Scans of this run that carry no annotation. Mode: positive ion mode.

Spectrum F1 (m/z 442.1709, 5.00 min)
| m/z | rel. int. |
|---|---|
| 104.107 | 55 |
| 184.074 | 52 |
| 301.107 | 50 |
| 315.123 | 47 |
| 329.102 | 58 |
| 329.139 | 64 |
| 347.113 | 70 |
| 361.129 | 63 |
| 361.166 | 56 |
| 375.108 | 67 |
| 375.146 | 48 |
| 379.139 | 57 |
| 389.122 | 53 |
| 389.161 | 82 |
| 393.119 | 69 |
| 407.134 | 100 |
| 407.172 | 90 |
| 425.135 | 62 |

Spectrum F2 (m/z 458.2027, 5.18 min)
| m/z | rel. int. |
|---|---|
| 117.055 | 57 |
| 257.117 | 55 |
| 285.112 | 53 |
| 299.128 | 59 |
| 303.123 | 56 |
| 317.139 | 57 |
| 327.123 | 50 |
| 331.118 | 66 |
| 345.134 | 97 |
| 363.106 | 56 |
| 363.145 | 84 |
| 373.129 | 66 |
| 377.123 | 51 |
| 377.160 | 70 |
| 391.140 | 97 |
| 405.155 | 92 |
| 409.157 | 68 |
| 423.171 | 100 |

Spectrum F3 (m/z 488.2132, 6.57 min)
| m/z | rel. int. |
|---|---|
| 104.107 | 48 |
| 184.073 | 54 |
| 255.102 | 50 |
| 273.112 | 61 |
| 301.107 | 70 |
| 315.123 | 63 |
| 329.102 | 50 |
| 333.133 | 61 |
| 343.118 | 53 |
| 361.128 | 92 |
| 375.144 | 62 |
| 379.139 | 66 |
| 389.123 | 58 |
| 393.155 | 87 |
| 403.133 | 48 |
| 421.148 | 100 |
| 439.162 | 74 |
| 453.176 | 64 |

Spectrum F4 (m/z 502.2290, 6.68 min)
| m/z | rel. int. |
|---|---|
| 184.074 | 100 |
| 255.103 | 53 |
| 269.118 | 56 |
| 273.112 | 59 |
| 301.107 | 52 |
| 315.123 | 74 |
| 329.139 | 65 |
| 343.118 | 62 |
| 357.134 | 83 |
| 375.107 | 59 |
| 375.144 | 84 |
| 389.161 | 68 |
| 393.155 | 54 |
| 403.140 | 59 |
| 407.133 | 59 |
| 407.172 | 77 |
| 417.154 | 55 |
| 435.171 | 91 |

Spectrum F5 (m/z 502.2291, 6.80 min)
| m/z | rel. int. |
|---|---|
| 87.044 | 75 |
| 89.060 | 92 |
| 99.044 | 100 |
| 133.086 | 60 |
| 287.092 | 43 |
| 297.112 | 49 |
| 301.107 | 45 |
| 315.123 | 59 |
| 329.139 | 54 |
| 343.118 | 59 |
| 357.134 | 59 |
| 375.145 | 68 |
| 389.163 | 52 |
| 403.140 | 50 |
| 407.177 | 64 |
| 435.171 | 67 |
| 453.187 | 47 |
| 467.201 | 44 |

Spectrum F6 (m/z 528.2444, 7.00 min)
| m/z | rel. int. |
|---|---|
| 109.065 | 53 |
| 127.039 | 100 |
| 167.071 | 58 |
| 182.154 | 54 |
| 201.091 | 53 |
| 313.107 | 55 |
| 327.123 | 66 |
| 341.139 | 60 |
| 355.117 | 56 |
| 355.154 | 64 |
| 387.144 | 54 |
| 401.115 | 69 |
| 401.168 | 56 |
| 415.182 | 55 |
| 419.124 | 54 |
| 429.159 | 52 |
| 433.139 | 56 |
| 461.192 | 62 |

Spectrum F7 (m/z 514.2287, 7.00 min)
| m/z | rel. int. |
|---|---|
| 184.073 | 55 |
| 281.117 | 56 |
| 285.112 | 58 |
| 299.128 | 71 |
| 313.143 | 52 |
| 327.123 | 72 |
| 341.139 | 72 |
| 345.134 | 59 |
| 359.149 | 62 |
| 369.133 | 63 |
| 387.145 | 91 |
| 401.160 | 59 |
| 405.159 | 53 |
| 415.138 | 59 |
| 419.176 | 62 |
| 447.166 | 100 |
| 465.182 | 83 |
| 479.192 | 59 |

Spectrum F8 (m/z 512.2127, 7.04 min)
| m/z | rel. int. |
|---|---|
| 109.065 | 56 |
| 297.112 | 57 |
| 311.128 | 57 |
| 325.107 | 61 |
| 325.144 | 60 |
| 329.139 | 55 |
| 339.123 | 56 |
| 357.133 | 69 |
| 367.156 | 63 |
| 385.124 | 81 |
| 399.140 | 58 |
| 403.134 | 59 |
| 417.148 | 87 |
| 445.137 | 85 |
| 445.192 | 57 |
| 463.153 | 100 |
| 477.160 | 56 |
| 477.227 | 57 |

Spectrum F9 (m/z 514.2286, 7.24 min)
| m/z | rel. int. |
|---|---|
| 104.107 | 91 |
| 184.074 | 100 |
| 257.118 | 58 |
| 285.112 | 61 |
| 299.128 | 63 |
| 327.123 | 74 |
| 341.139 | 84 |
| 355.118 | 61 |
| 359.149 | 70 |
| 369.133 | 71 |
| 387.144 | 99 |
| 401.159 | 58 |
| 405.157 | 77 |
| 415.135 | 59 |
| 419.173 | 79 |
| 447.164 | 100 |
| 465.180 | 94 |
| 479.191 | 74 |

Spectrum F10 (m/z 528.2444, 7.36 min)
| m/z | rel. int. |
|---|---|
| 253.124 | 61 |
| 269.117 | 61 |
| 281.117 | 65 |
| 313.107 | 61 |
| 323.128 | 63 |
| 327.123 | 60 |
| 341.139 | 81 |
| 355.154 | 59 |
| 373.166 | 61 |
| 383.150 | 65 |
| 387.144 | 61 |
| 401.163 | 100 |
| 415.179 | 61 |
| 433.196 | 78 |
| 461.187 | 93 |
| 479.153 | 68 |
| 479.206 | 66 |
| 493.211 | 70 |

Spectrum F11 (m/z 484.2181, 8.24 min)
| m/z | rel. int. |
|---|---|
| 241.123 | 43 |
| 269.118 | 55 |
| 297.112 | 51 |
| 297.149 | 44 |
| 315.123 | 56 |
| 329.138 | 60 |
| 339.159 | 43 |
| 343.118 | 48 |
| 343.155 | 43 |
| 357.133 | 72 |
| 357.171 | 50 |
| 375.144 | 74 |
| 389.160 | 61 |
| 403.134 | 53 |
| 407.169 | 47 |
| 417.143 | 46 |
| 417.192 | 50 |
| 435.160 | 100 |

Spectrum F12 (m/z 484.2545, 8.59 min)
| m/z | rel. int. |
|---|---|
| 101.060 | 100 |
| 104.107 | 71 |
| 184.074 | 61 |
| 255.102 | 43 |
| 269.117 | 47 |
| 297.112 | 57 |
| 297.149 | 48 |
| 315.123 | 49 |
| 329.138 | 54 |
| 343.118 | 47 |
| 357.133 | 60 |
| 357.171 | 65 |
| 375.144 | 75 |
| 389.159 | 49 |
| 403.133 | 59 |
| 407.166 | 47 |
| 417.200 | 53 |
| 435.156 | 87 |

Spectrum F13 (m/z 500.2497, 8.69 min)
| m/z | rel. int. |
|---|---|
| 107.049 | 60 |
| 135.044 | 84 |
| 199.096 | 58 |
| 257.118 | 54 |
| 271.133 | 58 |
| 285.113 | 56 |
| 299.128 | 70 |
| 313.144 | 88 |
| 331.155 | 66 |
| 341.139 | 73 |
| 359.149 | 62 |
| 373.165 | 100 |
| 391.176 | 70 |
| 401.159 | 62 |
| 405.196 | 71 |
| 419.175 | 78 |
| 433.189 | 84 |
| 451.205 | 94 |

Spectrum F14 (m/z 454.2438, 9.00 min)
| m/z | rel. int. |
|---|---|
| 104.107 | 68 |
| 184.074 | 78 |
| 285.149 | 52 |
| 299.128 | 46 |
| 299.165 | 55 |
| 313.144 | 55 |
| 327.159 | 82 |
| 345.133 | 51 |
| 345.171 | 71 |
| 355.155 | 46 |
| 359.186 | 77 |
| 373.165 | 61 |
| 377.197 | 47 |
| 387.181 | 82 |
| 405.153 | 63 |
| 405.192 | 100 |
| 419.210 | 48 |
| 437.226 | 46 |

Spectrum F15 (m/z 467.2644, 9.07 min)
| m/z | rel. int. |
|---|---|
| 79.055 | 61 |
| 81.070 | 62 |
| 85.029 | 70 |
| 91.054 | 68 |
| 93.070 | 100 |
| 95.086 | 63 |
| 97.029 | 63 |
| 104.107 | 54 |
| 105.070 | 80 |
| 107.086 | 66 |
| 119.086 | 75 |
| 121.101 | 64 |
| 133.102 | 76 |
| 147.117 | 50 |
| 157.101 | 62 |
| 184.073 | 63 |
| 305.211 | 74 |
| 418.199 | 48 |

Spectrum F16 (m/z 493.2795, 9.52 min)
| m/z | rel. int. |
|---|---|
| 79.055 | 75 |
| 81.070 | 78 |
| 91.054 | 86 |
| 93.070 | 97 |
| 95.049 | 63 |
| 95.086 | 74 |
| 105.070 | 83 |
| 107.086 | 71 |
| 109.065 | 56 |
| 119.086 | 100 |
| 121.101 | 62 |
| 131.085 | 77 |
| 133.101 | 81 |
| 145.101 | 58 |
| 184.073 | 81 |
| 236.150 | 100 |
| 237.150 | 57 |
| 475.327 | 62 |

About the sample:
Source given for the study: Ocean Environmental Samples
Mass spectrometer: Q Exactive
Sample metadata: method: Q Exactive; setting: ocean, CCE P2107 cruise
Dataset: 220420 CCEP2107JA EnvMetabOrbi
